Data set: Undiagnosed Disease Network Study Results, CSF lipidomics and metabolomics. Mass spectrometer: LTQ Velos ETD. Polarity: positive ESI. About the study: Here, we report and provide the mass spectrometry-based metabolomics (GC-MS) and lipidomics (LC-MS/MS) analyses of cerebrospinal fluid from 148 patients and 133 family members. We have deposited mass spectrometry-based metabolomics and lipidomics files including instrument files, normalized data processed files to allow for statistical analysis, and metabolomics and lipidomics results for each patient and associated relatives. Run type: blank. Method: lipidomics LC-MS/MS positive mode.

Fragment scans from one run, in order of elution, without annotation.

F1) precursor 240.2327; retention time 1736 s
#m/z, Intensity
240.2359, 1000
223.2435, 33
222.2455, 29
183.1851, 15
181.1938, 241
180.1204, 114
179.2225, 8
155.1653, 10
154.1207, 28
124.1189, 7

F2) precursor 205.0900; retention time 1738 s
#m/z, Intensity
187.1469, 305
177.1305, 195
164.1127, 418
162.1591, 61
161.2066, 78
159.2045, 213
149.0643, 1000
147.0230, 108
135.0802, 104
123.1371, 85

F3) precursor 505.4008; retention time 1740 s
#m/z, Intensity
497.4395, 262
496.8117, 662
488.3642, 279
487.3577, 1000
469.2010, 136
447.0985, 549
445.2470, 335
420.9926, 162
420.1474, 176
417.1436, 118

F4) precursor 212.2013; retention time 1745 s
#m/z, Intensity
195.2068, 118
194.2411, 150
169.1847, 66
155.1753, 54
154.1822, 172
152.1458, 436
123.1582, 132
100.0924, 522
86.1180, 1000
72.1018, 447

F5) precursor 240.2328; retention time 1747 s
#m/z, Intensity
240.2366, 1000
223.2812, 45
222.2013, 40
182.1805, 29
181.1867, 234
180.0954, 122
169.1454, 20
164.2088, 48
155.1600, 20
141.1486, 53

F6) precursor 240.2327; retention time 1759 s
#m/z, Intensity
222.2540, 154
183.1999, 81
181.1948, 1000
180.1371, 538
169.2204, 43
164.1700, 252
141.1619, 289
140.1737, 39
123.1234, 76
100.1264, 755

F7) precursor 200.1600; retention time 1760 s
#m/z, Intensity
197.9643, 25
182.0634, 94
158.1182, 212
140.1269, 412
139.1236, 1000
116.1077, 121
97.0761, 92

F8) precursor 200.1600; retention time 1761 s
#m/z, Intensity
158.1253, 1000
140.0619, 158
139.1550, 54
116.1234, 23

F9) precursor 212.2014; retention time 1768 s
#m/z, Intensity
212.1978, 1000
195.2492, 54
194.1903, 79
170.1872, 41
154.1249, 73
152.0938, 184
141.0823, 254
127.1550, 49
126.1337, 36
72.0862, 205

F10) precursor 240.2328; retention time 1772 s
#m/z, Intensity
223.2541, 206
222.1526, 193
198.2361, 93
182.2100, 161
181.1617, 1000
180.1016, 650
164.2116, 282
154.1406, 163
141.1069, 307
100.1221, 933

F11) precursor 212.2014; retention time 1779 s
#m/z, Intensity
195.1472, 390
194.1905, 321
154.1700, 296
153.1496, 621
152.1156, 830
141.1436, 828
123.1354, 335
100.0941, 1000
85.0909, 161
72.1053, 959

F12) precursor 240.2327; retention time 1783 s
#m/z, Intensity
223.2127, 212
222.1739, 118
198.2331, 62
181.1819, 1000
180.1410, 568
164.1366, 220
154.1006, 99
141.1512, 197
100.1265, 874
86.1069, 144

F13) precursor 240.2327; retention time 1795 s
#m/z, Intensity
223.1855, 239
222.1048, 183
182.1642, 238
181.1656, 1000
180.1294, 559
169.1694, 87
164.1321, 244
141.1318, 322
100.1204, 913
86.1033, 180

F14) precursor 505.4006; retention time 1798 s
#m/z, Intensity
497.4893, 294
496.8796, 912
488.2443, 730
487.3778, 1000
447.2328, 537
446.2476, 278
445.2281, 571
420.9038, 143
420.2485, 217
405.3471, 152

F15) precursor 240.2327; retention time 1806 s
#m/z, Intensity
222.2415, 155
183.2070, 91
182.2192, 234
181.2028, 954
180.1553, 650
164.2003, 260
154.1123, 98
136.1524, 71
123.1365, 136
100.1372, 1000

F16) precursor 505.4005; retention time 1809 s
#m/z, Intensity
497.4239, 758
496.7862, 548
488.3079, 533
487.3982, 1000
447.1987, 702
445.2078, 725
421.0413, 328
417.2972, 333
371.2240, 240
355.1583, 236

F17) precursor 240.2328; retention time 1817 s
#m/z, Intensity
223.1715, 139
182.1732, 128
181.1886, 1000
180.1002, 638
155.1438, 111
154.1694, 169
141.1141, 254
123.0977, 114
100.1211, 900
86.0923, 128

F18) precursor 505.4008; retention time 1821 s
#m/z, Intensity
497.5553, 335
496.9266, 847
488.3143, 540
487.3365, 1000
464.1627, 188
447.0919, 798
445.9628, 196
445.1518, 591
423.0867, 192
421.0723, 220

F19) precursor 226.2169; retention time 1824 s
#m/z, Intensity
226.2206, 1000
209.2071, 39
168.1467, 64
167.1691, 237
166.1186, 310
150.1626, 63
141.1068, 104
123.0857, 45
100.1213, 209
86.1171, 194

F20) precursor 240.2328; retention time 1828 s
#m/z, Intensity
223.2452, 243
222.2305, 114
198.1852, 44
181.1541, 1000
180.1369, 595
164.2024, 259
141.0886, 270
140.1688, 58
123.1621, 82
100.1309, 962

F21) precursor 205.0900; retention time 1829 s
#m/z, Intensity
187.1824, 334
177.1286, 269
164.0142, 316
161.1566, 163
159.1424, 49
149.1262, 1000
145.1023, 117
144.1837, 59
133.1734, 75
105.1354, 58

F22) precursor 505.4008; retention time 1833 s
#m/z, Intensity
496.9950, 1000
488.2806, 340
487.3920, 714
469.4751, 176
448.1585, 151
447.1767, 465
446.1484, 237
445.1222, 465
443.1718, 206
423.1946, 194

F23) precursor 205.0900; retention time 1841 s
#m/z, Intensity
177.0699, 177
164.0709, 477
163.0823, 167
161.0684, 52
159.1886, 102
149.0209, 1000
147.1465, 120
145.1581, 181
135.1578, 68
121.0735, 84

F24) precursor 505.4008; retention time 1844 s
#m/z, Intensity
496.9908, 1000
488.2089, 412
487.3247, 689
447.1407, 433
445.9790, 113
445.1953, 407
420.8482, 85
419.9942, 149
405.1623, 108
389.1418, 115

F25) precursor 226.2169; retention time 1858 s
#m/z, Intensity
209.1335, 89
208.1832, 155
168.1581, 231
167.1272, 529
166.0916, 1000
150.0888, 154
141.1266, 399
123.1356, 144
100.0644, 689
86.1100, 544

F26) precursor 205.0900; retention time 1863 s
#m/z, Intensity
190.2063, 42
187.1272, 224
177.1888, 104
164.0613, 155
163.1185, 46
161.1850, 106
159.1332, 76
149.0881, 1000
145.0470, 174
123.1323, 39

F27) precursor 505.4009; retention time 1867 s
#m/z, Intensity
505.3948, 1000
497.4897, 145
496.8404, 164
488.4471, 166
487.3770, 219
461.2220, 52
447.3055, 132
445.1237, 119
421.0303, 63
389.1902, 47

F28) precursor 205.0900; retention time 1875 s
#m/z, Intensity
188.1962, 441
187.1006, 360
177.1164, 438
164.0488, 456
163.0713, 331
161.2070, 264
149.1155, 1000
147.0687, 236
145.1924, 226
135.1148, 129

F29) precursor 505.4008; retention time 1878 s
#m/z, Intensity
497.2474, 1000
488.4303, 263
487.3679, 410
447.3210, 230
446.3596, 190
445.2629, 294
428.2717, 97
421.1150, 189
420.2499, 128
355.1226, 154

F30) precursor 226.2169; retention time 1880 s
#m/z, Intensity
209.2552, 76
208.1251, 135
184.1446, 110
167.1538, 555
166.1207, 1000
150.1755, 134
141.1623, 338
127.0859, 28
100.1098, 575
72.0887, 53

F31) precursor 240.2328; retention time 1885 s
#m/z, Intensity
223.1382, 245
222.1042, 154
183.2167, 71
182.1505, 241
181.1886, 1000
180.1227, 669
164.1649, 301
123.1430, 95
100.0903, 889
86.0823, 182

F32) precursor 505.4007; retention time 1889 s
#m/z, Intensity
497.5073, 486
496.8950, 1000
488.2160, 753
487.2141, 588
447.2396, 334
446.1922, 188
445.1762, 412
443.2818, 155
420.9125, 257
417.2278, 194

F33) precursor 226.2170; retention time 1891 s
#m/z, Intensity
209.2122, 96
208.1855, 85
169.2199, 46
168.1911, 163
167.1630, 555
166.1183, 1000
150.1562, 139
141.1882, 354
127.1238, 45
100.1159, 576

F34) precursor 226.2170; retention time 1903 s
#m/z, Intensity
209.1202, 99
208.1258, 120
169.2075, 73
167.1693, 691
166.0751, 1000
150.1220, 154
141.1201, 343
136.1470, 42
100.0914, 556
86.0883, 505

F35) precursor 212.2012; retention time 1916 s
#m/z, Intensity
195.2051, 137
194.2455, 175
170.1699, 86
153.1081, 249
152.0642, 459
141.1099, 470
127.1361, 69
123.1356, 111
100.0907, 553
86.1176, 1000

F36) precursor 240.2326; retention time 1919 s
#m/z, Intensity
223.2339, 196
222.1484, 156
183.2070, 81
181.1795, 1000
180.1159, 702
164.1338, 333
155.1614, 146
154.1421, 112
123.1291, 128
100.1050, 911

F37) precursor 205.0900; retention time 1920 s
#m/z, Intensity
187.1208, 393
177.1947, 131
163.9667, 232
163.1631, 154
162.1832, 75
161.0670, 86
149.1115, 1000
147.1236, 55
145.0801, 153
135.1803, 99

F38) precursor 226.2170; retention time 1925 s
#m/z, Intensity
209.2504, 58
208.1602, 72
169.1581, 58
167.1553, 426
166.1016, 1000
165.2155, 37
150.1638, 142
126.1707, 40
123.0509, 92
100.1351, 549

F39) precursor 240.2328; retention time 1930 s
#m/z, Intensity
223.2533, 194
222.2397, 120
183.2155, 115
181.2119, 1000
180.1334, 687
179.1924, 77
155.1903, 68
154.1848, 101
141.1423, 251
100.1307, 887

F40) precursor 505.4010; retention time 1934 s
#m/z, Intensity
497.5343, 482
496.8997, 1000
488.2982, 540
487.4309, 837
447.2636, 451
446.0800, 176
445.1507, 758
423.1987, 197
420.8664, 221
373.2076, 162

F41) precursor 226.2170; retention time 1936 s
#m/z, Intensity
209.1571, 105
208.1695, 171
184.1786, 80
167.1811, 619
166.0732, 1000
165.1732, 57
150.1547, 147
141.1000, 320
100.1366, 677
86.1172, 479

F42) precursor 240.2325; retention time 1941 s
#m/z, Intensity
223.1422, 116
222.2267, 122
198.2247, 67
182.2096, 118
181.2159, 1000
180.1055, 498
164.1670, 188
154.1281, 93
141.1217, 258
100.0991, 753

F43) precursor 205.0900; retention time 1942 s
#m/z, Intensity
188.1379, 54
187.1694, 203
177.2191, 150
164.0734, 385
163.1976, 409
149.0398, 1000
147.0765, 79
145.0335, 83
135.0681, 49
109.0926, 40

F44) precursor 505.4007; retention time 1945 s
#m/z, Intensity
497.1413, 1000
488.2719, 547
487.3279, 743
447.2002, 469
445.2852, 439
432.4550, 147
422.9615, 197
421.0035, 287
417.2761, 168
389.1097, 149

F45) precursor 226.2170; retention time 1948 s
#m/z, Intensity
209.1328, 72
208.1909, 161
184.1583, 73
167.1968, 577
166.0821, 1000
150.1606, 141
141.1032, 285
123.1483, 105
100.1047, 651
86.1001, 524

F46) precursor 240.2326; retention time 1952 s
#m/z, Intensity
223.2552, 237
222.2575, 112
183.2294, 91
182.2111, 150
181.1600, 1000
180.1355, 651
164.1614, 269
155.1374, 89
141.1857, 256
100.1220, 935

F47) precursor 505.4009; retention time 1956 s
#m/z, Intensity
497.5170, 717
496.8172, 1000
488.4779, 469
487.4002, 922
464.1906, 215
447.1673, 567
445.1137, 480
443.8713, 223
420.9884, 195
417.3865, 215

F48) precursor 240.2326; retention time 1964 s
#m/z, Intensity
240.2310, 1000
223.1773, 42
222.2238, 28
182.1832, 29
181.1918, 220
180.1650, 133
154.1802, 28
141.1697, 54
123.1452, 18
100.1249, 166

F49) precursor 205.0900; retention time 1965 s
#m/z, Intensity
188.1826, 99
187.1443, 314
177.1230, 153
163.9945, 519
163.1293, 66
149.0161, 1000
147.0118, 174
145.1031, 65
135.1130, 135
113.0898, 67

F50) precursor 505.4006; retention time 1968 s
#m/z, Intensity
497.0671, 1000
488.3610, 527
487.4337, 980
447.2557, 372
446.2408, 134
445.2686, 519
431.2023, 134
420.8694, 250
417.3443, 135
329.2932, 137

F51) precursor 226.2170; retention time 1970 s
#m/z, Intensity
209.1763, 104
208.2189, 129
167.1436, 513
166.0847, 1000
150.1133, 135
141.1836, 339
140.1597, 58
123.1383, 90
100.1017, 607
72.1039, 73

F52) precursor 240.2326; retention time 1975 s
#m/z, Intensity
223.1794, 211
222.2663, 99
183.1574, 104
181.2099, 1000
180.1305, 715
179.1747, 50
164.1564, 281
154.1278, 122
141.1085, 286
100.1172, 894

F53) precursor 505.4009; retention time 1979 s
#m/z, Intensity
505.4028, 1000
496.9344, 521
488.3351, 151
487.3605, 269
469.5317, 76
464.2255, 64
447.2165, 177
445.1819, 174
421.1194, 82
417.2679, 64

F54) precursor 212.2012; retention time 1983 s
#m/z, Intensity
195.2248, 136
194.2001, 307
170.1876, 180
169.1549, 108
154.1609, 241
152.1531, 747
141.1478, 988
123.1242, 191
108.1085, 105
100.1279, 1000

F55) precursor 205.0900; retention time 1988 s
#m/z, Intensity
187.2274, 476
175.0377, 63
164.0463, 382
161.0505, 172
159.0745, 204
149.0153, 1000
147.1296, 276
145.1192, 260
135.1258, 180
119.0907, 112

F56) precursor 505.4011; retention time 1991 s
#m/z, Intensity
505.3977, 1000
497.1175, 241
488.4234, 134
487.3126, 198
463.2202, 65
448.1027, 69
447.2618, 188
445.3060, 119
421.1297, 74
253.1440, 63

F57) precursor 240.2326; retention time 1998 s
#m/z, Intensity
222.2475, 198
198.2072, 90
182.1790, 186
181.1604, 1000
180.1325, 747
169.2036, 78
164.2051, 284
154.0978, 121
123.1275, 85
86.0930, 222

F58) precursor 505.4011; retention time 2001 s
#m/z, Intensity
496.9547, 1000
488.3083, 220
487.4468, 433
447.1676, 416
446.0057, 203
445.1674, 404
431.2904, 109
423.1450, 274
420.9959, 309
269.0639, 104

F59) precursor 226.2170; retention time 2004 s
#m/z, Intensity
209.1346, 101
208.2529, 129
168.1790, 194
167.1811, 511
166.0914, 1000
150.0875, 149
141.0937, 278
123.1496, 115
100.1289, 635
86.1126, 523

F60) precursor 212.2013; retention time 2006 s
#m/z, Intensity
195.1346, 99
194.0769, 179
155.1412, 68
154.1499, 162
153.1422, 345
152.1267, 462
127.1713, 78
108.1091, 60
100.1375, 485
86.1160, 1000

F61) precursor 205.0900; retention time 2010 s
#m/z, Intensity
187.1032, 174
177.1676, 216
163.9686, 171
163.1889, 168
161.1898, 150
149.1082, 1000
147.0660, 100
145.0900, 170
144.1127, 47
123.1432, 59

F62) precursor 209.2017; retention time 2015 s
#m/z, Intensity
209.1988, 1000
192.2455, 70
191.1235, 116
180.9473, 15
167.1908, 49
153.1813, 49
152.1518, 145
149.0020, 110
124.1246, 67

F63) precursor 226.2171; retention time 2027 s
#m/z, Intensity
209.1502, 152
208.2338, 145
184.2254, 61
168.2168, 245
167.1903, 568
166.1123, 1000
150.1986, 120
141.1418, 339
123.1339, 92
100.1009, 587

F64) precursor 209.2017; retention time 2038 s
#m/z, Intensity
206.2299, 87
191.1041, 595
182.1821, 1000
167.1517, 312
166.1621, 161
152.1359, 721
149.0654, 454
139.1480, 545
